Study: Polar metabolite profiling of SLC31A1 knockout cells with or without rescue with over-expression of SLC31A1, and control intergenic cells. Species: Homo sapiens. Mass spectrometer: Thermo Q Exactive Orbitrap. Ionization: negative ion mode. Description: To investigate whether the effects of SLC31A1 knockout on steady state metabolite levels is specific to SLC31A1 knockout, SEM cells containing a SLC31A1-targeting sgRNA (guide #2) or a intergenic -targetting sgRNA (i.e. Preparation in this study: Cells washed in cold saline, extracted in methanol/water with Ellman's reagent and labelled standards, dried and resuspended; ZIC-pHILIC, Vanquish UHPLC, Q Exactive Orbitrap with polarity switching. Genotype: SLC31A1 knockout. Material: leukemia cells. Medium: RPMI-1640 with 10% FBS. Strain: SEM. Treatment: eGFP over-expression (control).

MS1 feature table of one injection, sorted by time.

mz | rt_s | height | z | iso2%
309.992 | 679 | 4.0e5 | - | -
86.025 | 679 | 3.7e5 | - | -
282.009 | 679 | 3.6e5 | - | -
421.997 | 679 | 3.6e5 | - | -
136.892 | 679 | 3.4e5 | - | -
423.070 | 679 | 2.8e5 | - | -
189.052 | 679 | 2.8e5 | - | -
321.027 | 681 | 2.4e6 | - | -
319.044 | 681 | 1.5e6 | - | -
742.069 | 681 | 7.1e5 | - | -
134.895 | 681 | 6.9e5 | - | -
320.031 | 681 | 5.8e5 | - | -
154.996 | 681 | 3.1e5 | - | -
351.038 | 682 | 3.0e6 | - | -
362.051 | 682 | 1.0e6 | 1 | -
114.056 | 682 | 9.6e5 | - | -
277.930 | 682 | 5.9e5 | - | -
170.939 | 682 | 4.6e5 | - | -
364.033 | 682 | 4.1e5 | - | -
249.042 | 682 | 3.5e5 | - | -
232.939 | 682 | 3.3e5 | - | -
274.935 | 682 | 3.3e5 | - | -
148.025 | 682 | 2.9e5 | - | -
259.022 | 684 | 3.0e5 | - | -
114.020 | 684 | 8.4e5 | - | -
88.040 | 684 | 7.3e5 | - | -
144.923 | 684 | 5.2e5 | - | -
204.944 | 684 | 4.5e5 | - | -
405.040 | 684 | 4.1e5 | 1 | -
232.924 | 684 | 4.0e5 | - | -
390.049 | 684 | 2.8e5 | - | -
427.021 | 684 | 2.7e5 | - | -
274.961 | 686 | 2.7e6 | 1 | -
285.073 | 686 | 1.5e6 | 1 | -
244.939 | 686 | 1.5e6 | - | -
158.009 | 686 | 8.4e5 | - | -
350.042 | 686 | 7.5e5 | - | -
157.025 | 686 | 6.3e5 | - | -
197.018 | 686 | 5.5e5 | - | -
245.971 | 686 | 5.4e5 | - | -
352.041 | 686 | 3.7e5 | - | -
391.044 | 687 | 6.8e5 | - | -
425.081 | 687 | 3.6e5 | - | -
373.062 | 687 | 3.1e5 | - | -
169.008 | 687 | 5.6e5 | - | -
153.990 | 687 | 3.8e5 | - | -
353.054 | 687 | 3.5e5 | - | -
112.999 | 687 | 2.9e5 | - | -
154.996 | 687 | 2.8e5 | - | -
429.088 | 688 | 7.3e5 | 1 | -
116.929 | 689 | 2.7e6 | - | -
388.966 | 689 | 1.1e6 | - | -
602.988 | 689 | 4.5e5 | - | -
387.970 | 689 | 2.9e5 | - | -
241.012 | 690 | 1.8e6 | 1 | -
239.004 | 690 | 8.3e5 | - | -
403.009 | 690 | 3.4e5 | 1 | -
402.011 | 690 | 1.4e6 | - | -
335.043 | 690 | 7.3e5 | - | -
184.986 | 690 | 5.0e5 | - | -
217.959 | 690 | 4.0e5 | - | -
308.945 | 690 | 3.3e5 | - | -
126.020 | 690 | 3.1e5 | - | -
341.072 | 690 | 2.8e5 | - | -
294.994 | 690 | 2.7e5 | - | -
191.020 | 692 | 2.2e6 | - | -
267.036 | 692 | 5.5e5 | - | -
136.040 | 692 | 5.0e5 | - | -
197.996 | 692 | 4.7e5 | - | -
154.004 | 692 | 3.3e5 | - | -
394.992 | 692 | 3.0e5 | - | -
197.994 | 692 | 2.8e5 | - | -
216.992 | 692 | 2.6e5 | - | -
204.051 | 694 | 4.6e5 | - | -
127.004 | 694 | 3.9e5 | - | -
421.043 | 694 | 2.9e5 | - | -
148.994 | 694 | 2.7e5 | - | -
304.996 | 695 | 7.5e5 | - | -
221.030 | 695 | 7.2e5 | - | -
391.933 | 695 | 6.9e5 | 1 | -
304.946 | 695 | 6.6e5 | - | -
154.947 | 695 | 6.6e5 | - | -
422.039 | 695 | 5.5e5 | - | -
264.948 | 695 | 3.2e5 | - | -
233.011 | 695 | 3.1e5 | - | -
453.034 | 696 | 1.3e6 | - | -
319.012 | 696 | 3.7e5 | - | -
368.977 | 696 | 3.1e5 | 1 | -
246.990 | 697 | 3.1e6 | 1 | -
263.022 | 697 | 2.4e6 | - | -
361.874 | 697 | 1.7e6 | 1 | 10
245.994 | 697 | 7.7e5 | - | -
291.017 | 697 | 6.4e5 | - | -
262.025 | 697 | 5.8e5 | - | -
72.993 | 697 | 5.3e5 | - | -
206.031 | 697 | 5.0e5 | - | -
156.923 | 697 | 4.8e5 | - | -
166.054 | 697 | 4.1e5 | - | -
154.996 | 697 | 3.4e5 | - | -
452.037 | 697 | 3.1e5 | - | -
178.982 | 698 | 1.4e6 | - | -
222.972 | 698 | 8.4e5 | - | -
303.917 | 698 | 5.9e5 | - | -
358.938 | 698 | 4.2e5 | - | -
96.978 | 700 | 8.6e5 | - | -
200.950 | 700 | 5.4e5 | - | -
172.918 | 700 | 5.2e5 | - | -
139.015 | 700 | 4.6e5 | - | -
299.953 | 700 | 4.4e5 | - | -
154.004 | 700 | 3.8e5 | - | -
261.966 | 700 | 3.7e5 | - | -
177.986 | 700 | 3.6e5 | - | -
300.950 | 701 | 1.8e6 | 1 | 8
116.929 | 702 | 2.8e6 | - | -
245.030 | 702 | 1.0e6 | - | -
316.981 | 702 | 4.7e5 | - | -
234.955 | 702 | 3.1e5 | - | -
273.025 | 702 | 2.8e5 | - | -
258.921 | 702 | 2.8e5 | - | -
161.009 | 703 | 2.0e6 | - | -
458.903 | 703 | 1.1e6 | - | -
273.883 | 703 | 6.4e5 | - | -
929.299 | 703 | 3.0e5 | - | -
230.031 | 703 | 2.8e5 | - | -
247.010 | 703 | 2.6e5 | - | -
265.057 | 704 | 6.4e5 | - | -
340.999 | 704 | 4.7e5 | - | -
418.977 | 704 | 4.1e5 | - | -
272.883 | 705 | 3.4e6 | - | -
494.891 | 705 | 1.6e6 | 1 | -
108.004 | 705 | 1.2e6 | - | -
195.906 | 705 | 1.2e6 | - | -
145.014 | 705 | 8.2e5 | - | -
460.901 | 705 | 7.2e5 | - | -
197.979 | 705 | 4.7e5 | - | -
309.046 | 705 | 4.4e5 | - | -
192.911 | 705 | 3.6e5 | - | -
350.861 | 705 | 3.5e5 | 1 | -
174.041 | 705 | 3.1e5 | - | -
274.881 | 705 | 3.0e5 | - | -
259.022 | 705 | 3.0e5 | - | -
235.046 | 705 | 2.9e5 | - | -
189.004 | 705 | 2.8e5 | - | -
196.903 | 705 | 2.7e5 | - | -
343.031 | 706 | 2.9e5 | 1 | -
408.938 | 707 | 5.7e5 | 1 | -
170.009 | 707 | 5.1e5 | - | -
197.977 | 707 | 5.1e5 | - | -
396.970 | 707 | 4.6e5 | - | -
121.041 | 707 | 2.6e5 | - | -
251.987 | 708 | 3.3e6 | - | -
201.004 | 708 | 3.2e6 | 1 | -
219.015 | 708 | 3.0e6 | 1 | -
329.964 | 708 | 1.8e6 | - | -
390.982 | 708 | 1.4e6 | 1 | 7
168.981 | 708 | 1.0e6 | - | -
190.982 | 708 | 5.8e5 | - | -
85.030 | 708 | 5.7e5 | - | -
137.036 | 708 | 4.1e5 | - | -
153.990 | 708 | 3.7e5 | - | -
438.948 | 709 | 5.5e5 | - | -
364.021 | 710 | 3.2e6 | - | -
312.008 | 710 | 1.3e6 | - | -
157.014 | 710 | 1.0e6 | - | -
253.982 | 710 | 6.1e5 | - | -
363.938 | 710 | 5.5e5 | - | -
220.993 | 710 | 5.4e5 | - | -
113.024 | 710 | 4.7e5 | - | -
154.996 | 710 | 3.6e5 | - | -
142.944 | 710 | 2.7e5 | - | -
393.949 | 711 | 4.1e5 | - | -
340.982 | 711 | 3.4e5 | 1 | -
292.036 | 711 | 3.1e5 | - | -
359.975 | 711 | 2.0e6 | - | -
394.032 | 711 | 1.8e6 | - | -
186.934 | 711 | 1.3e6 | - | -
175.005 | 711 | 7.8e5 | - | -
321.027 | 711 | 5.9e5 | - | -
303.917 | 711 | 5.6e5 | - | -
389.986 | 711 | 4.3e5 | - | -
166.975 | 711 | 3.4e5 | - | -
183.005 | 711 | 3.2e5 | - | -
425.039 | 713 | 2.0e6 | 1 | 5
424.042 | 713 | 4.5e5 | - | -
293.032 | 713 | 1.2e6 | 1 | -
241.916 | 713 | 6.1e5 | - | -
381.029 | 713 | 5.8e5 | 1 | -
140.981 | 713 | 3.8e5 | - | -
351.019 | 713 | 3.7e5 | 1 | -
370.992 | 713 | 3.4e5 | - | -
411.040 | 714 | 2.8e5 | - | -
100.988 | 715 | 3.0e6 | - | -
99.009 | 715 | 1.4e6 | - | -
198.934 | 715 | 1.2e6 | - | -
323.043 | 715 | 8.6e5 | - | -
427.054 | 715 | 3.8e5 | - | -
130.051 | 715 | 3.2e5 | - | -
305.570 | 715 | 3.1e5 | - | -
228.944 | 715 | 2.8e5 | - | -
396.047 | 716 | 1.5e6 | - | -
280.961 | 716 | 8.3e5 | - | -
333.927 | 716 | 6.2e5 | - | -
246.990 | 716 | 3.3e6 | 1 | -
304.996 | 716 | 1.8e6 | 1 | -
617.153 | 716 | 9.5e5 | 1 | 10
245.994 | 716 | 8.7e5 | - | -
161.026 | 716 | 5.1e5 | - | -
143.016 | 716 | 4.6e5 | - | -
204.020 | 716 | 4.1e5 | - | -
158.010 | 716 | 3.3e5 | - | -
305.069 | 717 | 1.2e6 | - | -
232.015 | 717 | 1.2e6 | 1 | 26
588.076 | 717 | 9.1e5 | - | -
452.083 | 717 | 6.2e5 | - | -
205.016 | 718 | 1.7e6 | - | -
263.022 | 718 | 1.1e6 | 1 | -
310.971 | 718 | 1.1e6 | 1 | -
614.149 | 718 | 7.0e5 | 1 | -
203.001 | 718 | 6.4e5 | - | -
215.001 | 718 | 6.0e5 | - | -
358.938 | 718 | 4.8e5 | - | -
304.000 | 718 | 4.7e5 | - | -
245.011 | 718 | 4.2e5 | - | -
349.022 | 718 | 3.2e5 | - | -
290.997 | 719 | 4.1e5 | - | -
388.949 | 719 | 1.0e6 | 1 | -
88.992 | 719 | 8.9e5 | - | -
367.065 | 719 | 7.6e5 | 1 | -
114.984 | 719 | 7.3e5 | - | -
99.926 | 719 | 7.1e5 | - | -
510.957 | 719 | 6.1e5 | 1 | -
202.941 | 719 | 5.6e5 | - | -
292.960 | 719 | 4.7e5 | - | -
200.953 | 719 | 4.1e5 | - | -
380.975 | 719 | 3.4e5 | - | -
262.025 | 719 | 3.3e5 | - | -
235.027 | 719 | 2.8e5 | - | -
320.991 | 719 | 2.7e5 | - | -
299.916 | 721 | 1.5e6 | 1 | -
204.980 | 721 | 3.4e6 | 1 | -
89.991 | 721 | 3.3e6 | - | -
376.895 | 721 | 2.5e6 | 1 | 9
243.895 | 721 | 1.7e6 | - | -
221.939 | 721 | 1.3e6 | - | -
110.970 | 721 | 1.2e6 | - | -
300.914 | 721 | 1.2e6 | - | -
90.992 | 721 | 1.1e6 | - | -
131.999 | 721 | 1.1e6 | - | -
128.968 | 721 | 1.1e6 | - | -
226.932 | 721 | 1.0e6 | - | -
200.965 | 721 | 9.9e5 | - | -
203.983 | 721 | 7.1e5 | - | -
186.969 | 721 | 3.6e5 | - | -
173.926 | 721 | 3.2e5 | - | -
149.954 | 721 | 3.1e5 | - | -
281.961 | 722 | 1.1e6 | - | -
155.916 | 723 | 1.3e6 | - | -
264.946 | 723 | 1.2e6 | - | -
88.990 | 723 | 1.2e6 | - | -
234.025 | 723 | 1.0e6 | - | -
188.913 | 723 | 4.9e5 | - | -
334.023 | 723 | 4.5e5 | - | -
212.969 | 723 | 3.8e5 | - | -
261.006 | 723 | 3.6e5 | - | -
236.969 | 723 | 3.3e5 | - | -
312.943 | 723 | 2.6e5 | - | -
332.007 | 724 | 5.1e5 | - | -
422.039 | 724 | 2.6e5 | - | -
100.934 | 724 | 2.2e6 | - | -
594.927 | 724 | 1.8e6 | 1 | 14
192.962 | 724 | 1.0e6 | - | -
138.988 | 724 | 9.4e5 | - | -
115.921 | 724 | 7.6e5 | - | -
88.991 | 724 | 7.0e5 | - | -
261.073 | 724 | 4.7e5 | - | -
588.935 | 724 | 4.3e5 | 1 | -
263.950 | 724 | 3.2e5 | - | -
616.907 | 724 | 3.1e5 | 1 | 25
101.934 | 724 | 2.9e5 | - | -
366.927 | 726 | 2.6e6 | 1 | 8
209.976 | 726 | 2.3e6 | - | -
289.949 | 726 | 1.8e6 | 1 | -
290.947 | 726 | 1.3e6 | - | -
365.931 | 726 | 6.2e5 | - | -
211.972 | 726 | 5.4e5 | - | -
272.936 | 726 | 5.4e5 | - | -
392.924 | 726 | 3.9e5 | 1 | -
292.887 | 726 | 3.5e5 | - | -
313.950 | 726 | 3.4e5 | - | -
137.991 | 726 | 3.2e5 | - | -
271.938 | 727 | 6.7e5 | 1 | -
442.018 | 727 | 3.3e6 | 1 | 3
251.962 | 727 | 2.8e6 | 2 | -
269.943 | 727 | 1.8e6 | - | -
348.917 | 727 | 1.7e6 | 1 | 9
198.954 | 727 | 8.6e5 | - | -
314.946 | 727 | 8.5e5 | - | -
283.997 | 727 | 6.6e5 | - | -
522.942 | 727 | 4.6e5 | 1 | 5
347.920 | 727 | 3.8e5 | - | -
247.057 | 727 | 3.3e5 | - | -
526.912 | 727 | 2.8e5 | 1 | -
391.928 | 729 | 2.6e5 | - | -
402.995 | 729 | 1.1e6 | - | -
390.982 | 729 | 9.1e5 | 1 | 8
330.960 | 729 | 7.0e5 | 1 | -
111.020 | 729 | 5.3e5 | - | -
392.904 | 729 | 5.2e5 | 1 | -
252.960 | 729 | 3.6e5 | - | -
272.919 | 729 | 3.4e5 | - | -
194.941 | 729 | 3.2e5 | - | -
304.924 | 729 | 2.9e5 | - | -
351.038 | 731 | 2.6e6 | 1 | 3
171.911 | 731 | 1.4e6 | - | -
369.048 | 731 | 8.1e5 | 1 | -
350.042 | 731 | 7.4e5 | - | -
153.990 | 731 | 4.1e5 | - | -
134.895 | 731 | 3.4e5 | - | -
389.986 | 731 | 2.6e5 | - | -
231.015 | 732 | 1.1e6 | - | -
194.927 | 732 | 2.5e6 | - | -
196.885 | 732 | 1.6e6 | - | -
193.035 | 732 | 8.8e5 | - | -
118.942 | 732 | 4.4e5 | - | -
170.993 | 732 | 3.9e5 | - | -
333.027 | 732 | 3.2e5 | - | -
341.000 | 732 | 3.2e5 | - | -
252.915 | 733 | 4.4e5 | - | -
492.933 | 734 | 3.1e6 | 1 | 16
290.968 | 734 | 8.0e5 | - | -
117.997 | 734 | 5.0e5 | - | -
138.971 | 734 | 4.3e5 | - | -
345.927 | 734 | 3.2e5 | - | -
98.956 | 734 | 2.9e5 | - | -
216.909 | 734 | 2.8e5 | - | -
338.989 | 736 | 1.7e6 | 1 | -
85.030 | 736 | 8.4e5 | - | -
221.030 | 736 | 3.8e5 | - | -
191.010 | 736 | 2.9e5 | - | -
353.899 | 736 | 2.8e5 | - | -
293.997 | 737 | 1.8e6 | - | -
186.004 | 737 | 1.7e6 | 1 | -
197.977 | 737 | 7.0e5 | - | -
184.955 | 737 | 5.7e5 | - | -
371.975 | 738 | 2.6e6 | - | -
450.949 | 738 | 9.5e5 | - | -
142.015 | 739 | 8.7e5 | - | -
197.995 | 739 | 3.9e5 | - | -
177.004 | 740 | 8.9e5 | - | -
154.014 | 740 | 6.5e5 | - | -
175.025 | 740 | 4.3e5 | - | -
191.012 | 742 | 3.8e5 | - | -
449.952 | 742 | 3.1e5 | - | -
204.051 | 742 | 2.9e5 | - | -
205.035 | 744 | 6.8e5 | - | -
153.990 | 744 | 5.5e5 | - | -
521.958 | 744 | 4.3e5 | 1 | 18
198.004 | 744 | 3.4e5 | - | -
252.468 | 744 | 3.0e5 | - | -
251.470 | 745 | 1.7e6 | 2 | -
503.946 | 745 | 1.4e6 | 1 | 14
358.956 | 745 | 5.1e5 | 1 | -
98.967 | 745 | 3.1e5 | - | -
207.015 | 747 | 2.3e6 | - | -
249.025 | 747 | 1.7e6 | - | -
163.025 | 747 | 1.6e6 | - | -
494.891 | 747 | 1.5e6 | - | -
604.071 | 747 | 7.0e5 | 1 | -
309.992 | 747 | 6.1e5 | - | -
369.000 | 747 | 5.6e5 | 1 | -
310.989 | 748 | 2.3e6 | 1 | 1
388.966 | 748 | 1.6e6 | - | -
153.990 | 748 | 5.5e5 | - | -
226.018 | 748 | 5.0e5 | 1 | -
280.978 | 748 | 4.9e5 | - | -
387.970 | 748 | 4.5e5 | - | -
321.047 | 748 | 3.9e5 | - | -
168.984 | 748 | 3.5e5 | - | -
213.999 | 748 | 3.2e5 | - | -
233.030 | 748 | 3.1e5 | - | -
116.983 | 752 | 3.2e6 | - | -
337.042 | 752 | 2.2e6 | 1 | 5
80.965 | 752 | 1.4e6 | - | -
154.003 | 752 | 5.8e5 | - | -
197.974 | 752 | 4.5e5 | - | -
792.936 | 752 | 3.5e5 | - | -
427.941 | 752 | 3.2e5 | - | -
279.036 | 753 | 3.0e5 | - | -
215.020 | 753 | 1.3e6 | - | -
248.041 | 753 | 9.6e5 | - | -
700.052 | 753 | 4.8e5 | 1 | -
243.062 | 753 | 3.5e5 | - | -
245.972 | 753 | 3.1e5 | - | -
113.024 | 753 | 2.9e5 | - | -
286.068 | 754 | 3.5e6 | 1 | 2
404.004 | 754 | 1.7e6 | 1 | -
197.977 | 755 | 9.4e5 | - | -
192.911 | 755 | 8.7e5 | - | -
326.061 | 755 | 8.3e5 | - | -
153.990 | 755 | 6.5e5 | - | -
